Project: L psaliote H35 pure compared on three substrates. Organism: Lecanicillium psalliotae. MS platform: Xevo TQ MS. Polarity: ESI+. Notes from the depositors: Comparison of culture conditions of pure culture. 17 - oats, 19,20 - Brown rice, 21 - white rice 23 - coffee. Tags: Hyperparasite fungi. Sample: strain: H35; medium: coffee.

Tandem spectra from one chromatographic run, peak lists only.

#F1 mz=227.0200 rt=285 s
173.0719:438 183.0680:482 184.0771:442 186.0727:442 188.0658:861 198.1015:437 199.0609:420 199.0851:999 200.0705:491 200.1051:749 201.0936:999 202.0848:520 211.0714:419 212.0682:706

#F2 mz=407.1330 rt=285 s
346.1479:531 350.1374:531 365.1478:590 366.1339:603 367.1262:571 378.1007:521 388.1440:598 389.1194:595 389.1628:521 390.1303:999 390.1672:792 391.1710:906 392.1505:825 392.1897:469

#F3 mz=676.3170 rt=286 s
491.2165:221 532.2109:234 549.2114:238 616.2354:317 632.2083:217 658.2266:261 658.2613:397 659.1972:354 659.2452:614 660.1776:251 660.2195:235 660.2735:245 661.2288:230 676.3259:999

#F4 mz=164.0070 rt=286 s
68.0081:138 86.9910:142 97.0284:192 127.0509:184 136.0753:999 137.0758:166 140.0496:190 146.0578:148 149.0475:572 152.0631:160 162.0570:383

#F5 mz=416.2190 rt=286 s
204.1002:356 338.2101:484 373.1507:391 374.1392:304 375.1341:382 387.1399:327 391.2251:649 397.1987:376 398.1557:588 398.2303:999 399.1235:376 399.1799:301 400.1223:324 402.1309:360

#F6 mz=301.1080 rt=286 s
153.1019:999 154.1063:72 254.0772:70 255.1481:74 257.1643:769 258.1133:65 258.1736:161 260.1026:121 272.0970:75 283.0610:77 283.0953:65 283.1445:62 284.1285:90 301.1107:344

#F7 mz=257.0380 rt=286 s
187.0880:331 212.0704:519 213.0895:865 214.0841:577 215.0678:999 215.0889:622 233.0814:639 238.0851:336 240.0671:586 240.1032:320 241.1124:493 241.1324:342 242.0872:406 244.1140:319

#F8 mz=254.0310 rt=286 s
172.0737:410 198.0924:465 199.0701:305 211.0957:369 213.0934:317 214.0835:384 215.0751:623 226.0851:999 227.0816:510 228.1010:402 229.0859:304 230.0787:330 238.0833:467 240.0645:345

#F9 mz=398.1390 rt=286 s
204.1016:65 323.1699:67 341.1741:224 342.2086:69 354.1318:82 356.2359:71 369.0933:67 380.1407:99 381.1521:94 382.1345:79 382.1720:64 383.1287:66 383.1602:90 398.1441:999

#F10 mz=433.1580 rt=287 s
177.1318:474 177.1423:667 205.1458:443 319.1639:476 347.1339:487 372.1759:516 376.1139:468 391.1489:442 391.1773:554 393.1244:671 404.1133:544 417.1367:999 418.1506:797 418.2067:557

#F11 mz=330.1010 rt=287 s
208.0849:71 251.1055:44 272.1367:47 283.1025:48 288.1206:49 289.0925:64 302.1253:68 305.1345:56 311.1383:44 312.1172:86 312.1490:56 313.1527:50 315.1194:49 330.0963:999

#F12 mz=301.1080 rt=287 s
109.0302:337 153.1043:651 243.0580:301 258.1077:357 260.1031:999 261.1093:323 261.1659:365 282.0708:380 282.1105:303 283.0574:370 284.1236:325 285.0964:312 285.1187:304 286.1062:349

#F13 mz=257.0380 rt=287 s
188.0699:544 214.0900:686 215.0716:575 215.0898:473 228.1031:999 229.0921:703 230.1143:463 233.0766:683 240.0726:540 240.1038:681 241.1031:653 242.0793:473 242.1090:533 243.0835:558

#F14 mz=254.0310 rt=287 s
198.0905:586 201.0923:278 211.0945:434 212.0703:430 214.0832:442 225.0811:555 226.0854:762 227.0666:294 227.0949:450 228.1039:359 237.0819:533 238.0869:999 240.0647:398 240.1022:424

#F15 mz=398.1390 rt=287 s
163.0743:122 338.1425:129 344.2238:121 351.1846:121 353.1255:127 357.1162:119 358.1194:139 379.1721:199 380.1057:140 380.1492:277 381.1492:194 382.1690:195 383.1575:120 398.1427:999

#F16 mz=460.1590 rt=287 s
240.1052:439 375.1344:425 401.1189:554 415.1707:485 416.1900:657 417.1455:703 419.1601:792 441.1748:424 442.1320:441 442.1799:518 442.2191:457 444.1529:999 445.1674:574 445.2460:446

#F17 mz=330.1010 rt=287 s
151.0744:49 218.1232:52 273.1095:45 283.1486:55 298.0712:59 301.0959:43 302.1128:49 302.1403:47 302.1718:50 312.0894:62 312.1204:91 312.1608:43 315.0859:43 330.0980:999

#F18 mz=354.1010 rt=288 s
163.1210:399 163.1295:298 296.0914:332 297.1029:245 308.1272:359 309.1764:238 311.1140:237 311.1748:473 336.1213:501 337.1044:227 337.1465:269 338.1296:287 338.1812:317 354.1033:999

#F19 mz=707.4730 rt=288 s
58.0060:141 250.1632:180 295.1678:379 295.1794:196 331.1874:784 433.1381:129 577.3011:130 625.3464:309 657.3756:247 675.3881:999 676.3859:455 676.4129:131 689.2161:131 692.2941:132

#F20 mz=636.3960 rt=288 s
401.1180:285 477.1830:338 523.2686:999 524.2693:486 556.1933:314 592.2999:335 600.2539:303 606.2284:309 611.2521:303 619.2398:319 620.2209:331 621.1913:357 621.2356:445 622.2838:327

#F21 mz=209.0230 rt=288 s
139.0399:753 165.0701:390 167.0718:999 180.0804:242 181.0444:337 181.0630:282 181.0846:328 182.0664:304 182.0959:551 183.0641:194 184.0796:326 190.0527:285 193.1007:286 195.0842:185

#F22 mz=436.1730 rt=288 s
301.1428:105 394.1859:187 394.2400:175 405.2433:139 407.1758:129 418.1282:237 418.1648:287 419.1676:109 419.2054:149 420.1382:261 420.1656:124 420.1985:127 422.1789:110 436.1685:999

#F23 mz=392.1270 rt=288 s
252.0667:342 270.0796:637 279.1364:565 280.1319:386 306.1177:357 349.1565:361 350.1387:392 352.1183:362 363.1484:403 374.1300:606 375.1233:363 376.1207:999 376.1563:361 378.1178:459

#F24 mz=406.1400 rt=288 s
132.0819:455 150.0909:999 348.1334:228 350.1093:271 364.1185:246 364.1505:375 365.1648:483 366.1432:233 379.1506:229 382.2101:460 388.1229:412 388.1611:439 389.1429:412 391.1352:235

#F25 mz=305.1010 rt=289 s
223.1070:111 232.1152:142 261.1599:423 262.0930:153 263.0897:192 263.1266:140 264.1010:110 265.0579:94 279.0931:128 279.1143:113 288.1070:151 289.0938:116 290.0793:104 305.1007:999

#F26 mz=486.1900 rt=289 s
190.0836:483 442.1748:507 443.2318:552 444.1406:498 445.1628:657 456.1479:490 467.1800:483 468.1918:869 469.1351:490 469.1801:481 470.1465:541 470.1730:999 471.1728:653 471.2032:628

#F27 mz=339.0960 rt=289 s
186.1258:553 278.1234:439 280.1353:516 294.1138:355 297.1051:359 298.1408:542 314.1339:382 320.1343:394 321.1014:400 322.1119:438 322.1439:999 323.0977:696 324.1198:693 324.1609:351

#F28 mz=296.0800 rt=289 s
214.0893:607 231.1032:999 253.1002:626 254.0809:990 255.0867:601 256.0962:866 267.0858:581 267.1072:860 268.0933:509 270.1127:505 279.0656:584 280.0961:860 281.0861:554 282.0977:529

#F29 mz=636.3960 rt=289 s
523.2723:999 567.2188:211 579.1518:203 592.2216:198 607.2867:268 618.2061:324 618.2457:284 620.2240:208 621.1502:249 621.2135:287 621.2371:236 621.2766:243 622.2727:189 636.4029:332

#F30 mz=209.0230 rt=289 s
134.0604:999 165.0679:485 167.0741:269 168.0562:324 168.0812:366 170.0959:837 180.0818:553 181.0948:274 182.0621:404 182.0949:571 183.0869:659 192.0823:360 195.0745:357 197.0783:316

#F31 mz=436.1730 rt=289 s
319.1000:314 363.1469:304 391.1848:262 392.1569:353 396.0870:346 417.1782:306 418.1653:999 418.2024:284 419.1583:305 419.1857:316 420.1448:380 420.1844:352 421.1552:292 421.1845:287

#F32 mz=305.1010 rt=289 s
259.1008:291 260.1209:394 262.0936:351 263.0684:207 263.1136:224 276.0684:320 277.0877:252 278.0780:224 278.1169:450 280.1277:230 288.1094:346 291.0769:288 291.1300:236 305.1003:999

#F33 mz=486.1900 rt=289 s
294.1188:96 427.1772:104 442.1646:105 442.1968:95 444.1882:237 445.1706:109 467.1646:175 467.2043:117 468.1354:113 468.1849:183 470.1528:215 471.2039:225 471.2332:116 486.1917:999

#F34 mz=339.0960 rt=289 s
278.1182:354 280.1247:386 282.1129:388 292.0948:443 293.1302:364 294.1513:577 296.1059:383 312.1207:427 320.0898:417 320.1612:477 322.1052:576 323.1392:492 324.1251:999 324.1627:538

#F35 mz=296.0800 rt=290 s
187.0871:625 252.1012:821 253.0806:621 254.0829:924 254.1195:633 255.0850:616 255.1110:569 267.0982:491 270.1118:619 271.1066:680 272.1360:487 278.1219:529 280.0990:999 281.0814:522

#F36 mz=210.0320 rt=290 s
154.0683:170 165.0682:156 169.0703:224 182.0976:999 183.0788:358 184.0741:212 185.0663:160 197.0612:188

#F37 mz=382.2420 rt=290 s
189.1382:520 237.1596:582 322.1484:549 338.1451:659 341.1370:524 342.1350:665 364.1087:836 364.1541:904 365.1584:936 365.1907:575 366.1722:598 367.1380:653 367.1659:759 382.2364:999

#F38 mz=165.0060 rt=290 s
127.0523:999 139.0539:197 140.0504:148 140.0636:160 141.0711:189 153.0726:147

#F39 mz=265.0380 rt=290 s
137.1080:742 222.0826:826 224.0723:771 236.0965:716 236.1093:771 237.0822:726 237.1087:998 239.1160:819 240.1385:888 248.1233:805 249.0941:999 249.1127:828 250.0848:942 251.0951:857

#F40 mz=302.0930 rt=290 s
216.0631:414 243.0857:670 244.1312:478 257.1202:391 258.1125:369 259.1143:859 262.1064:370 273.0744:361 276.0962:419 283.1057:517 284.1297:648 286.0917:999 286.1400:431 288.1116:560

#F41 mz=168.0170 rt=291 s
115.0532:285 127.0523:999 128.0635:136 129.0577:165 139.0545:118 140.0592:221 141.0677:465 142.0623:122 142.0760:274 143.0710:255 152.0623:210 153.0704:127 166.0613:218 166.0724:289

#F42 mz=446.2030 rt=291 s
215.1105:87 376.0986:82 386.1452:136 386.2095:86 404.1505:83 406.1711:126 409.1365:88 427.1588:80 428.1545:189 429.1666:141 430.1671:256 431.1638:151 431.1952:109 446.1967:999

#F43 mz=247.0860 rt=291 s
193.1003:217 200.1460:121 204.0884:285 204.1029:174 205.0951:999 206.0938:154 207.0631:117 219.0864:237 220.1358:161 222.0900:178 228.1024:252 229.1040:132 231.1188:210 233.0907:144

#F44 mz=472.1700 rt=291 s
229.1395:397 308.1127:467 322.0996:395 428.1775:488 429.1657:465 430.1880:865 445.1732:467 454.1208:524 454.1614:642 456.1433:385 456.1699:462 456.1970:512 457.1445:999 457.2073:397

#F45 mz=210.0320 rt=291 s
129.0693:378 141.0713:422 165.0709:362 167.0708:848 169.0883:341 181.0888:644 182.0680:603 182.0946:999 183.0887:859 185.0960:349 186.0892:632 196.0748:331 196.1006:366 197.0705:517

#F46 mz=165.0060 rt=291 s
127.0524:999 140.0636:345 141.0708:463 152.0638:724 163.0484:355

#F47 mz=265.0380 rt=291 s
209.0931:449 210.0930:590 224.0808:746 225.0651:475 225.0848:626 236.1045:586 237.0811:574 237.0968:793 238.0883:999 239.1200:459 240.0966:543 241.0996:476 249.0993:706 251.0715:524

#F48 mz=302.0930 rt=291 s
153.1017:514 202.0863:110 255.1541:113 257.1649:999 258.0883:114 258.1640:262 259.1238:121 260.1655:217 264.0630:123 276.1030:146 283.1561:132 284.1301:173 286.0946:139 287.0899:113

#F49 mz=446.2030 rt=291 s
323.1285:108 385.1520:117 389.1560:203 390.1714:125 402.1951:137 417.1987:111 418.1687:112 428.1531:117 428.1852:120 429.1892:135 430.1326:167 431.1481:189 431.1732:115 446.2006:999

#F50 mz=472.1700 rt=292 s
229.1604:557 400.1507:533 429.2292:546 442.1471:648 454.1352:735 454.1683:742 454.2028:650 454.2458:734 455.1492:830 455.1903:689 456.1422:999 457.1259:533 457.1905:778 457.2195:799

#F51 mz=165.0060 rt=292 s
123.0110:423 127.0507:999 127.0592:709 128.0504:593 139.0508:316 140.0553:471 152.0656:338 163.0475:657

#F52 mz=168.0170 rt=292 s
115.0558:531 116.0577:454 126.0476:276 127.0549:999 128.0620:361 139.0557:291 140.0563:803 140.0697:262 141.0723:555 142.0567:250 142.0691:556 143.0736:250 155.0759:224 166.0718:847

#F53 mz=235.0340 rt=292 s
192.0854:439 193.0803:375 195.0884:999 206.0851:791 207.0901:832 208.0711:428 209.0853:623 210.0937:664 220.0865:456 221.1039:577

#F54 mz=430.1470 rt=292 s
369.1547:465 371.1320:480 385.1396:552 388.1194:544 389.1058:453 401.1449:753 402.1307:456 412.1628:994 413.1467:554 414.1327:796 414.1686:810 415.1394:477 415.2046:999 416.1576:580

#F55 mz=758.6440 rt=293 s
86.0964:66 184.0736:999 185.0770:36 498.3790:32

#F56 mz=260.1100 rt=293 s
147.0971:499 178.0898:356 189.0646:343 206.0973:571 217.1107:526 231.0874:999 231.1513:442 232.0599:368 232.1384:327 233.1063:465 244.0751:422 244.1316:373 245.0832:409 246.0672:334

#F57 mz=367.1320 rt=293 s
177.1404:634 294.1491:999 310.1447:411 320.1237:474 324.1656:500 338.1404:537 339.1725:943 340.1653:521 348.1230:796 349.1433:559 350.1393:710 351.1273:870 351.1665:624 352.1411:409

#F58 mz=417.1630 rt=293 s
281.1273:393 346.1334:150 374.1469:175 378.1351:133 390.1511:162 398.2335:256 399.1388:240 399.2357:151 400.1133:146 400.1519:148 400.1910:252 401.1469:231 403.1323:161 417.1574:999

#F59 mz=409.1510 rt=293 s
303.0739:476 336.1184:760 339.1217:476 364.1575:484 366.1324:588 368.1231:499 381.1812:489 384.1488:786 390.1387:508 391.1300:780 391.1649:896 392.1510:999 393.1379:923 394.1274:669

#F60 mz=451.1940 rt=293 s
160.0741:335 393.2044:286 406.1960:999 409.2114:323 425.2210:353 432.1478:515 432.1844:370 433.1570:389 433.1992:369 434.1566:649 434.2013:507 435.1936:275 436.1790:348 437.1558:296

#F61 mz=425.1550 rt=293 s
232.1336:308 266.0887:277 283.1445:441 366.1419:363 378.1760:329 379.1624:999 380.1699:298 397.1649:469 406.1781:332 406.2071:309 407.1980:280 408.1510:430 410.2217:309 411.1248:329

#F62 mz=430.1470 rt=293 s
246.1424:263 372.2398:174 372.2577:332 388.1290:200 388.1535:205 389.1417:226 390.2600:243 405.2401:665 413.1425:322 414.1069:221 414.1339:200 414.1716:336 415.1428:282 430.1507:999

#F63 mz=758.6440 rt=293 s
86.0964:63 124.9997:105 184.0733:999 185.0747:38 744.2824:31

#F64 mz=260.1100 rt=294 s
143.0774:128 207.0846:117 213.1256:125 213.1409:555 215.0703:236 231.0860:115 231.1109:150 232.1076:136 233.0990:184 234.1086:194 241.1341:999 242.1371:360 244.0923:162 248.0741:162

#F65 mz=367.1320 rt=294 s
260.1270:435 294.1514:942 323.1462:324 324.1669:351 325.1598:378 338.1461:370 339.1085:434 339.1838:353 348.1194:375 348.1661:353 349.1296:425 350.1380:999 351.1252:445 352.1606:496

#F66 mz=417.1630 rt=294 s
162.0934:771 308.1323:741 359.1328:739 360.1288:962 373.1634:705 374.1312:696 378.1537:722 388.2646:703 389.1496:757 400.1473:606 400.1749:809 401.1482:719 401.1823:613 402.1523:999

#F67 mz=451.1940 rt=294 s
137.0617:79 323.1341:79 390.1550:74 407.1570:73 409.1627:76 423.1303:88 432.1485:82 433.1439:67 433.2431:91 434.1160:71 434.1521:121 434.1978:122 435.1968:75 451.1943:999

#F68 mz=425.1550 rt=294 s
279.1257:591 284.0748:554 295.0899:429 366.1444:506 379.1626:999 383.1156:519 406.1684:823 407.1627:431 407.1969:683 408.1624:681 408.1820:461 409.1662:519 410.1462:534 410.1777:440

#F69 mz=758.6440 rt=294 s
86.0979:104 125.0006:71 184.0737:999 185.0757:60 498.3712:48 740.3978:41

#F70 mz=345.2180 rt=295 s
161.1079:91 174.1155:369 231.1835:150 244.1927:500 245.2003:900 246.2039:152 261.0995:999 262.1024:111 274.1665:315 275.1694:121 288.1280:139 316.1144:135 319.1180:156 330.1138:117

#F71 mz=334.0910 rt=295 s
232.0563:238 232.0672:230 247.0854:999 248.0838:107 274.1078:583 275.1101:131 291.1174:122 292.0973:199 294.1160:106 302.1050:184 305.0898:140 306.1159:214 318.1090:218 319.1054:125

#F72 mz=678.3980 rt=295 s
207.1162:57 229.1541:219 422.2095:67 468.2127:114 495.2611:208 496.2598:62 549.2244:60 565.2621:999 566.2691:284 589.2139:55 661.2102:63 662.2338:66 662.2942:67 663.2482:65

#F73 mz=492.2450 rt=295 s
302.1379:630 341.1696:518 379.2245:993 431.1304:564 434.1624:600 448.1544:537 473.1621:515 473.2054:632 474.1666:725 474.2355:527 475.1578:754 475.1947:757 476.1744:999 477.2101:652

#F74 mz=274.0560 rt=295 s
233.0525:479 233.0795:638 234.1025:524 235.1092:830 247.1157:755 248.1018:916 248.1233:475 249.1305:609 256.0970:999 257.0861:470 259.1434:970 260.0787:519 260.1534:575 263.0955:495

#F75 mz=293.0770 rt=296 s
225.0912:478 248.1087:546 249.0891:515 252.1040:559 265.1086:563 267.1016:751 267.1289:543 274.0932:536 275.0789:484 276.0687:502 277.1124:535 277.1596:724 278.0986:527 279.1206:999

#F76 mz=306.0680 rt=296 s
237.1242:462 238.0963:578 249.0960:555 260.1662:420 263.0978:743 264.1013:478 265.0924:999 266.1110:508 267.0697:489 267.1069:721 268.0852:441 279.1154:414 288.1082:601 291.0838:473

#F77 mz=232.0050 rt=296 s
189.0753:999 190.0645:382 190.0846:552 191.0647:351 203.0940:376 204.0578:303 205.0759:867 205.0892:346 206.1171:312 215.0753:717 215.0873:307 216.0860:302 217.0918:378 219.0771:359

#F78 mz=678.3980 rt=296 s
229.1552:291 308.1234:303 495.2599:216 506.2459:176 537.1606:204 565.2662:999 567.2753:221 632.3150:204 647.2043:245 661.1961:187 661.2286:284 662.1877:182 662.2642:374 663.2731:257

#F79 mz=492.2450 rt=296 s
298.1060:165 411.1380:158 432.1309:181 432.1671:163 435.2795:161 448.1680:159 448.2168:267 460.1916:165 464.2443:148 473.1836:254 474.1517:164 475.2017:147 476.2006:178 492.2509:999

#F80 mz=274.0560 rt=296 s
177.0965:716 205.0966:710 217.0901:740 230.0802:774 231.1459:764 232.1049:970 232.1327:771 247.0865:999 247.1045:721 249.1282:703 250.0861:762 257.1273:905 259.1028:919 259.1319:739

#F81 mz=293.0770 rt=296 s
235.1002:241 237.1012:250 247.0852:999 248.0873:248 249.0968:280 251.1074:678 253.0899:514 264.0997:288 266.0970:213 266.1165:384 268.0966:259 269.1259:298 275.1116:313 278.1199:519

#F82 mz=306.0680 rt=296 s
196.1068:397 251.1055:397 252.1063:390 262.0954:625 263.1012:654 265.0663:377 265.1212:460 279.1018:489 279.1429:378 280.1429:999 281.1108:444 288.1171:393 290.0876:418 291.1137:438

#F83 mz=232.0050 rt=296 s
179.0547:296 187.0196:452 188.1068:440 189.0513:288 189.0787:360 190.0821:394 191.0690:272 195.0830:307 204.0659:303 204.0980:246 205.0767:999 207.0881:717 215.0766:263 218.0704:559

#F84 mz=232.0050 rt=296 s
148.0743:310 161.0918:626 190.0848:493 191.0561:314 193.0729:999 195.0874:545 203.0871:319 204.0648:448 205.0750:954 205.1022:388 207.0872:532 214.0884:368 216.0615:397 217.0948:478

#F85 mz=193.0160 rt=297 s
138.0667:749 151.0537:999 152.0544:118 165.0712:170 166.0617:169 166.0753:93 167.0600:179 178.0800:135

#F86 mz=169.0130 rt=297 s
115.0533:831 141.0678:854 142.0622:931 167.0730:999

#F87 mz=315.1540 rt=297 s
159.1183:380 211.1453:629 223.1484:594 237.1663:378 251.1443:750 251.1830:454 269.1553:490 269.1921:404 272.1215:365 279.1751:612 296.0885:532 297.1232:335 297.1883:999 298.1898:698

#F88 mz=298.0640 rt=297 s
160.0760:70 188.0708:96 216.0656:999 217.0707:181 241.0714:49 251.1773:54 255.0872:51 256.0983:78 270.1117:195 271.1123:41 279.1741:56 280.0948:44 281.0861:46 282.1090:37

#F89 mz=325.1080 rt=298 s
257.1301:590 267.1041:633 268.0996:703 281.1105:645 283.0960:568 283.1133:571 296.1293:627 297.1087:713 297.1582:999 306.1119:634 307.0970:638 307.1383:812 308.0926:771 310.1487:682

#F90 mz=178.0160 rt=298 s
96.9632:60 98.9612:159 137.9901:47 139.0414:66 139.0547:76 140.0506:999 141.0552:80 151.0575:53 152.0651:109 153.0676:156 165.0692:204 166.0728:73 167.0812:56 176.0620:79

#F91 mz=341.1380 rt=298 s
270.1164:56 282.1125:58 283.1025:60 299.0987:62 299.1344:70 299.1630:60 308.1319:53 313.1341:61 323.1054:54 324.1183:67 325.1545:59 325.1819:66 326.1004:60 341.1382:999
